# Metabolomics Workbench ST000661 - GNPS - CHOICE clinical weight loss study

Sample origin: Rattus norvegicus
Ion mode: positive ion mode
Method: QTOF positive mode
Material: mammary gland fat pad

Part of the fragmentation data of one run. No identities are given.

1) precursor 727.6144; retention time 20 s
73.031	14
87.046	18
89.061	60
102.069	9
117.092	11
124.082	18
131.071	10
133.086	100
134.090	8
146.094	14
155.099	13
156.101	13
168.106	9
175.097	11
177.112	82
199.125	14
221.138	39
224.165	9
243.151	11
265.164	18
267.170	47
268.173	10
309.190	14
353.219	12
397.243	8
459.281	8
679.410	9
725.332	8

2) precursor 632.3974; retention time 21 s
73.031	21
73.067	9
87.046	14
89.061	79
102.069	14
124.082	17
131.071	12
133.086	100
146.094	15
155.098	18
156.102	12
168.107	13
175.098	11
177.112	72
199.125	21
221.137	32
243.152	17
265.167	17
267.170	14
309.189	12
353.215	11
397.249	9
564.359	9
591.358	13
629.225	9
630.292	11
630.403	13
632.398	41

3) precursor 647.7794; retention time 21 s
73.031	14
87.046	14
89.061	49
102.070	8
124.081	15
133.086	100
146.093	11
155.099	9
156.102	8
175.098	11
177.111	70
178.114	9
199.125	11
221.139	39
243.151	12
265.164	15
267.171	22
309.191	12
353.219	11
441.260	9
547.343	13
548.328	8
591.353	8
644.205	8
644.741	10
644.899	9
645.095	11
647.783	28

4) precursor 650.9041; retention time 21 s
73.031	11
87.047	20
89.061	60
117.092	10
124.081	16
133.087	100
134.090	12
146.093	11
155.098	10
156.102	20
168.108	12
175.098	13
177.112	71
221.140	42
239.147	12
243.153	13
265.164	20
267.171	37
282.186	12
309.189	12
353.212	16
355.223	10
608.391	12
642.386	18
645.057	10
648.402	14
649.390	12
650.898	65

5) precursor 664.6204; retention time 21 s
73.032	16
87.046	17
89.061	70
102.069	11
117.093	9
124.082	14
131.069	9
133.086	100
146.094	11
155.098	12
168.108	10
175.098	12
177.112	79
199.125	18
221.139	40
243.151	12
265.165	21
267.168	16
309.192	16
353.217	19
371.227	10
415.256	11
503.309	9
660.159	13
661.012	27
661.214	15
662.295	22
664.621	53

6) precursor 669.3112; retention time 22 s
73.031	11
87.046	15
89.062	61
102.070	11
124.081	19
133.086	100
155.098	11
156.103	14
177.112	77
199.126	14
221.139	32
243.153	16
265.167	19
267.170	31
268.174	10
309.189	10
326.219	11
329.209	10
353.220	12
397.243	12
441.271	11
503.303	13
520.328	11
590.351	10
591.366	16
663.407	10
666.257	12
666.562	12

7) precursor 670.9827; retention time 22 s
73.032	13
87.047	19
89.061	68
117.092	11
124.081	13
133.086	100
134.089	12
155.100	17
175.096	20
177.113	77
199.125	14
221.139	29
243.151	15
265.163	14
266.164	15
267.169	25
309.187	18
353.221	14
415.246	14
503.310	11
591.356	18
619.418	12
636.429	11
667.924	19
668.205	11
668.429	21
668.708	11
668.976	11

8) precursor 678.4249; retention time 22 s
87.046	15
89.061	63
117.091	13
124.081	13
131.071	12
133.086	100
134.092	10
146.094	12
155.100	11
156.101	12
175.096	11
177.112	82
195.124	16
199.126	16
221.139	35
224.165	13
265.165	20
267.170	46
309.192	17
353.214	11
371.229	11
397.246	13
459.287	16
503.305	15
675.263	12
675.713	11
676.306	16
676.697	12

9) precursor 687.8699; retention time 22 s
73.031	15
87.046	16
89.061	59
117.092	11
124.081	19
131.070	12
133.086	100
155.097	14
156.101	18
168.109	10
175.095	23
177.111	73
178.114	11
199.125	13
219.122	12
221.137	34
243.153	14
265.166	33
267.170	28
309.187	24
353.217	13
397.244	17
459.285	12
679.405	11
684.222	11
685.149	21
685.287	11
687.863	24

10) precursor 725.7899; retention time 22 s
87.047	12
89.061	49
117.092	10
124.081	22
133.086	100
155.100	12
177.113	76
199.127	20
221.136	37
265.165	24
267.170	29
282.194	12
349.897	10
397.242	20
432.043	10
441.267	10
636.377	11
680.413	13
696.444	11
719.767	13
722.788	19
722.953	15
723.027	13
723.168	14
723.204	11
723.302	12
723.461	12
725.795	57

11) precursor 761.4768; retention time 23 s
73.032	3
87.047	3
89.062	11
124.082	3
131.072	2
133.086	18
134.095	3
146.093	2
155.099	4
177.113	13
199.127	3
221.138	8
243.150	2
265.161	4
267.173	5
283.191	2
309.196	4
696.436	4
723.443	2
740.447	2
741.454	3
747.968	3
752.963	3
756.965	4
757.245	2
757.875	4
758.078	8
761.476	100

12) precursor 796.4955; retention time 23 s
73.067	2
87.046	2
89.062	8
117.090	3
124.082	2
131.073	3
133.086	13
146.097	2
175.094	3
177.111	10
219.127	2
221.140	3
265.165	3
267.169	2
279.138	2
309.189	2
397.242	2
441.271	3
531.335	2
591.341	2
593.367	2
635.376	2
678.413	2
792.213	2
793.109	4
793.139	2
793.325	2
796.496	100

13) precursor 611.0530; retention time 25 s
73.032	3
73.067	2
87.045	3
89.062	17
124.082	4
133.086	28
146.094	3
155.099	4
175.097	3
177.112	21
199.126	6
221.139	9
243.153	4
265.165	6
267.173	6
283.182	4
309.193	3
353.213	3
397.250	4
415.261	3
441.268	2
503.303	4
599.704	4
605.380	30
606.629	6
608.382	2
609.110	6
611.054	100

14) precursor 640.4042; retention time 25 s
73.029	2
73.067	2
87.046	2
89.061	16
102.069	2
124.081	4
133.086	27
155.100	2
175.094	2
177.112	21
199.126	2
221.139	12
265.166	6
267.169	7
309.191	6
317.707	3
353.217	4
397.247	4
415.256	3
605.312	2
629.051	6
634.390	2
634.728	25
634.764	3
637.690	3
637.826	3
638.398	3
640.405	100

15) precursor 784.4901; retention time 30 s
87.050	1
89.062	1
131.069	1
133.087	4
177.114	1
221.143	2
233.190	1
267.175	1
277.210	1
309.194	1
321.242	1
436.223	1
639.227	1
717.371	2
723.420	1
724.382	2
767.470	12
778.465	2
778.793	1
781.990	5
784.486	100

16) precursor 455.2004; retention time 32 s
138.062	1
195.036	2
261.106	15
261.154	3
261.192	2
355.079	5
395.107	6
395.161	9
455.194	100

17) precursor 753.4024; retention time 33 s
89.059	2
89.074	2
133.086	15
168.112	2
177.107	3
177.118	1
221.141	4
243.151	2
265.172	2
267.170	5
409.166	5
459.273	1
559.268	7
562.374	1
655.256	4
693.226	2
699.279	2
709.358	4
736.485	3
744.964	8
753.404	100

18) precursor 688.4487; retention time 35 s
89.061	2
89.070	1
102.071	1
117.091	2
124.085	1
133.086	8
147.082	1
149.097	1
165.083	2
175.097	1
177.112	5
221.146	3
233.192	2
277.215	3
397.243	2
441.269	3
645.397	1
650.583	1
682.776	14
688.449	100

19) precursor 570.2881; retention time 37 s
116.968	12
134.978	2
195.035	100
570.288	67

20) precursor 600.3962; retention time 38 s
57.075	3
87.045	2
89.061	7
121.064	2
131.070	2
133.086	10
147.081	1
165.089	2
175.098	1
177.111	6
195.036	3
196.168	2
221.138	2
224.165	11
225.165	8
233.192	4
259.200	2
277.218	6
309.198	1
321.248	2
353.217	2
367.775	2
406.201	1
557.350	3
564.363	1
594.718	22
598.498	1
600.395	100

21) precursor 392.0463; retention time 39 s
271.943	4
293.193	11
302.187	2
332.146	14
376.259	100

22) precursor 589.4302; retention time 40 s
154.122	20
155.108	5
170.152	2
195.033	4
196.171	9
214.156	2
214.180	100
376.260	57
395.064	3
571.353	3
571.409	7
589.433	81

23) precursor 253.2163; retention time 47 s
59.063	46
88.941	5
92.932	2
95.087	2
114.953	2
116.969	84
133.102	3
134.979	7
152.986	3
165.141	5
166.150	2
169.082	2
183.106	3
193.112	3
193.131	2
193.142	3
195.036	100
211.140	6
217.195	4
235.222	6

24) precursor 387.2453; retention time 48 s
175.016	44
227.047	3
231.078	5
275.069	12
331.131	100
369.039	3
369.190	2

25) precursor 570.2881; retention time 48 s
116.968	15
134.981	3
152.988	2
195.036	100
529.223	2
535.322	3
553.341	5
570.288	88

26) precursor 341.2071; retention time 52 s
91.057	7
99.079	1
133.084	9
151.108	2
179.140	10
195.111	2
196.140	2
277.212	10
278.257	7
296.239	13
305.249	12
306.251	8
323.190	13
323.252	8
323.269	5
341.205	100

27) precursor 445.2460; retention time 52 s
59.064	15
193.177	4
445.240	100

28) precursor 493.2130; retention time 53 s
147.022	3
165.032	4
175.020	4
195.034	13
210.951	7
275.068	3
331.128	20
339.034	9
347.089	3
369.189	4
377.089	18
387.194	20
395.103	41
432.879	4
433.156	25
451.163	100
451.198	7
457.284	6
493.213	51

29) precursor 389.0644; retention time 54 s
116.968	32
134.979	5
152.990	2
195.036	100
371.055	16
389.068	4

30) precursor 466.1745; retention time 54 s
337.025	36
393.086	100
449.148	85
466.175	20

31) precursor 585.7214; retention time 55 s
57.076	3
89.061	7
121.067	4
133.085	10
147.077	2
155.099	2
175.095	3
177.112	7
177.146	2
193.124	2
209.117	3
221.141	3
233.191	3
243.155	3
259.202	2
265.169	3
277.216	10
323.728	2
327.204	2
345.751	5
397.253	3
399.257	2
536.989	2
542.674	4
542.696	2
547.329	2
580.051	23
585.722	100

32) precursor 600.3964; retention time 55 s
57.072	1
89.062	7
121.065	2
133.086	10
147.079	1
165.091	3
175.097	2
177.110	7
209.115	1
219.124	2
221.139	2
233.187	6
265.166	2
275.204	2
277.218	8
299.184	2
303.238	1
309.189	2
353.220	3
557.346	6
560.401	2
565.319	1
565.438	2
589.076	2
594.720	18
598.504	8
600.395	100

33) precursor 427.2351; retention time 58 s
59.064	31
195.036	8
232.994	21
307.076	16
321.150	16
324.901	11
409.123	12
427.234	100

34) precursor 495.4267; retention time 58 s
57.074	7
59.066	26
89.060	2
177.111	7
195.033	12
221.142	7
227.151	7
232.980	4
233.183	6
277.230	4
385.311	7
430.759	3
437.379	39
437.425	15
478.181	11
486.832	42
495.427	100

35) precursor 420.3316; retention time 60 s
91.067	2
93.068	3
133.088	8
135.114	8
135.120	2
151.097	11
161.093	1
191.175	20
195.120	16
199.143	2
226.216	47
253.217	11
289.181	2
319.223	8
320.200	4
337.128	15
340.275	6
341.293	6
360.186	10
360.210	2
376.213	4
379.153	2
379.221	9
402.322	14
403.293	7
403.320	5
420.336	100

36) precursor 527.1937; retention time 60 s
471.131	100
521.349	14
527.195	45

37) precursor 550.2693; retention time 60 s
195.037	1
260.991	2
337.026	8
393.089	5
449.147	41
494.205	18
494.229	9
550.269	100

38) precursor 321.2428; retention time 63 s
56.969	2
69.072	2
121.104	3
135.116	6
151.109	4
175.148	2
193.107	2
219.176	6
239.131	100
257.137	6
257.154	7
280.157	13
303.234	12
321.242	63

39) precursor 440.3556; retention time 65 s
57.075	27
71.087	16
71.097	13
113.135	11
145.052	8
180.981	93
195.037	15
196.037	9
198.990	73
231.198	7
311.115	20
321.211	97
339.218	100
339.239	13
355.105	20
355.131	7
369.282	8
381.146	8
381.179	21
399.254	17
405.294	14
405.306	12
422.339	9
422.365	7
423.226	15
423.243	38
423.300	13
423.337	18

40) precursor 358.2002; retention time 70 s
57.074	2
59.069	2
74.067	2
91.058	10
98.979	4
102.054	2
120.066	2
129.072	3
149.023	15
171.116	2
205.086	5
214.951	1
229.042	3
256.963	67
272.977	2
274.975	11
309.209	10
313.141	15
341.089	27
358.205	100

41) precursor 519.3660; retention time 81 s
116.964	1
161.095	1
184.076	4
195.033	10
325.230	3
436.232	3
438.018	2
449.148	3
461.315	4
501.353	12
519.365	100

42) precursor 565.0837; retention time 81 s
116.968	5
195.036	25
268.950	2
294.999	3
310.996	3
329.007	17
353.047	2
369.882	3
371.054	100
565.079	11

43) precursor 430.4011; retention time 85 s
59.064	63
85.029	1
120.086	4
121.085	4
166.089	5
195.030	3
254.254	5
328.079	4
412.285	7
430.401	100

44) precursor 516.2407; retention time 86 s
135.062	5
135.067	7
192.958	4
195.032	6
197.077	16
319.195	26
326.969	29
342.991	5
387.010	10
388.974	14
403.033	32
412.289	9
455.191	100
456.316	6
465.032	9
465.054	31
481.079	32
498.230	7
516.242	10

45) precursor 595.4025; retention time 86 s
59.062	10
146.982	15
161.106	8
184.074	32
195.039	22
401.191	100
454.329	40
457.351	91
535.241	29
536.243	58
593.510	23

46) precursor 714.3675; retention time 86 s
184.072	14
502.335	12
502.371	3
520.343	100

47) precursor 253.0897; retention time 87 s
59.064	37
114.953	3
116.968	65
134.979	6
195.036	100
253.090	11

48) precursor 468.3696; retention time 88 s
67.057	2
85.031	3
85.042	1
133.085	2
177.113	1
195.041	2
247.259	1
274.274	36
283.166	2
346.265	3
383.133	1
451.355	15
451.399	5
468.369	100

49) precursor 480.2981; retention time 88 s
104.108	3
195.035	2
337.278	6
338.306	3
339.280	30
480.299	100

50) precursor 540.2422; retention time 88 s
343.193	12
436.121	4
479.190	100
497.208	5
499.180	7
505.347	3
540.239	28

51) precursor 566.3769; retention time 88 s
104.107	7
116.968	16
146.982	8
184.070	3
195.036	100
196.040	7
268.946	3
330.010	10
355.067	2
371.054	21
372.058	37
372.211	2
372.308	5
425.320	5
505.190	5
505.205	6
506.250	4
507.247	54
531.153	7
